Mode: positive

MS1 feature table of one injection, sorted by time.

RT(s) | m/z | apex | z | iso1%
133 | 671.125 | 4.6e1 | - | -
133 | 1471.109 | 3.4e1 | - | -
133 | 380.999 | 3.3e1 | - | -
134 | 1493.160 | 1.2e2 | - | -
134 | 1144.080 | 1.1e2 | 1 | 51
134 | 376.051 | 9.5e1 | - | -
134 | 587.176 | 8.3e1 | 1 | 21
134 | 931.023 | 8.1e1 | - | -
134 | 1093.085 | 7.4e1 | - | -
134 | 1224.110 | 6.6e1 | 1 | 62
134 | 1468.129 | 6.5e1 | 1 | 86
134 | 1122.110 | 6.0e1 | 1 | 42
134 | 1517.130 | 5.7e1 | - | -
134 | 1866.230 | 5.4e1 | - | -
134 | 1416.204 | 5.3e1 | - | -
134 | 1386.159 | 4.2e1 | - | -
134 | 1137.142 | 4.2e1 | - | -
134 | 1066.127 | 3.6e1 | - | -
134 | 639.992 | 3.3e1 | - | -
134 | 1413.208 | 1.3e2 | 1 | 68
134 | 1495.159 | 6.6e1 | - | -
134 | 456.142 | 4.8e1 | - | -
134 | 1546.063 | 4.7e1 | - | -
134 | 851.072 | 4.6e1 | - | -
134 | 1304.065 | 3.4e1 | - | -
134 | 707.090 | 3.3e1 | - | -
135 | 1174.046 | 4.3e1 | - | -
135 | 801.017 | 3.7e1 | - | -
135 | 721.048 | 1.3e2 | - | -
135 | 722.042 | 6.0e1 | - | -
136 | 332.051 | 1.2e2 | 1 | 19
136 | 411.999 | 4.3e1 | 1 | 19
136 | 478.041 | 3.5e1 | - | -
136 | 426.962 | 5.2e1 | - | -
136 | 349.010 | 3.7e1 | - | -
137 | 318.056 | 1.2e2 | - | -
137 | 458.954 | 3.4e1 | - | -
139 | 429.972 | 3.4e1 | - | -
140 | 286.136 | 3.2e1 | - | -
140 | 186.959 | 4.7e1 | - | -
